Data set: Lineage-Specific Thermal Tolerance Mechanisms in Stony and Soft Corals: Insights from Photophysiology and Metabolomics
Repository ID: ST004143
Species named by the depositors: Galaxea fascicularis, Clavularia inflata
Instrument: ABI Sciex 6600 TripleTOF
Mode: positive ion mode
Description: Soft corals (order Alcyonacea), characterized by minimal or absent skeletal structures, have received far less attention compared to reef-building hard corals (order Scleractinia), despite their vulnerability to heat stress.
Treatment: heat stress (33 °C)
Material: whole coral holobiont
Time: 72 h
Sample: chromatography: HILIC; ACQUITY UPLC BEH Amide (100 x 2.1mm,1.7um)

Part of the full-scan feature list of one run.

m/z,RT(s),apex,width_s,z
187.112,113,1.6e6,5,-
160.097,113,1.6e6,11,-
103.050,113,1.4e6,83,-
155.086,113,1.4e6,7,-
243.210,113,1.3e6,4,-
345.336,113,1.3e6,5,-
479.300,113,1.2e6,9,-
161.096,113,1.2e6,9,-
534.364,113,1.1e6,7,-
554.332,113,1.1e6,7,-
746.604,113,1.1e6,12,-
203.143,113,9.4e5,5,-
229.195,113,1.2e7,7,1
353.270,113,7.7e6,7,1
173.132,113,7.1e6,7,-
275.200,113,6.9e6,7,1
493.280,113,6.8e6,7,1
549.246,113,6.1e6,7,-
282.279,113,5.6e6,5,-
91.054,113,5.6e6,9,-
780.635,113,5.5e6,6,1
175.148,113,5.4e6,7,-
105.070,113,4.7e6,8,-
542.332,113,3.7e6,7,-
161.132,113,3.7e6,8,-
131.086,113,3.5e6,7,-
171.117,113,3.4e6,8,-
626.460,113,3.2e6,6,1
416.279,113,2.9e6,5,-
118.065,113,2.8e6,9,-
119.086,113,2.8e6,8,-
117.070,113,2.6e6,5,-
163.148,113,2.5e6,7,-
510.364,113,2.4e6,7,-
806.612,113,2.4e6,7,1
185.133,113,2.3e6,8,-
229.159,113,2.3e6,6,-
133.101,113,2.2e6,8,-
147.117,113,1.8e6,7,-
157.101,113,1.8e6,9,-
574.396,113,1.8e6,23,-
532.347,113,1.8e6,7,-
600.571,113,1.6e6,5,-
513.305,113,1.6e6,7,-
201.127,113,1.6e6,6,-
211.148,113,1.6e6,7,-
555.328,113,1.4e6,5,-
109.101,113,1.4e6,9,-
347.221,113,1.4e6,7,-
529.371,113,1.3e6,7,-
217.195,113,1.2e6,5,-
231.211,113,1.0e6,5,-
84.510,113,8.7e5,9,-
241.195,114,1.2e7,7,1
604.566,114,9.3e6,7,-
333.242,114,6.1e6,10,1
756.551,114,5.4e6,13,1
213.164,114,5.1e6,7,1
152.071,114,5.0e6,7,-
744.589,114,4.0e6,15,-
794.650,114,3.7e6,5,1
130.050,114,3.1e6,6,-
169.101,114,3.1e6,6,-
612.444,114,2.8e6,8,-
511.290,114,2.8e6,7,-
145.101,114,2.7e6,8,-
618.582,114,2.6e6,5,-
587.560,114,2.6e6,7,-
551.262,114,2.5e6,6,-
197.132,114,2.3e6,7,-
834.598,114,2.2e6,17,-
495.295,114,2.1e6,6,-
785.630,114,2.0e6,6,-
590.463,114,1.9e6,6,-
121.101,114,1.9e6,6,-
544.347,114,1.7e6,7,-
189.127,114,1.7e6,7,-
175.112,114,1.6e6,8,-
470.326,114,1.5e6,5,-
199.148,114,1.3e6,7,-
129.070,114,1.3e6,5,-
522.379,114,1.3e6,9,-
189.089,114,1.3e6,5,-
163.112,114,1.2e6,10,-
173.096,114,1.1e6,3,-
141.070,114,1.1e6,3,-
770.558,114,9.3e5,6,-
86.060,115,2.5e6,57,-
604.478,115,1.8e6,8,-
276.268,115,1.7e6,11,-
572.540,115,1.4e6,5,-
142.086,115,1.4e6,4,-
235.206,115,1.4e6,5,-
84.286,115,1.3e6,16,-
277.216,115,1.3e6,6,-
778.611,115,1.3e6,14,-
85.180,115,1.1e6,5,-
339.253,115,4.2e6,4,-
788.610,115,3.9e6,21,-
785.585,115,3.8e6,31,-
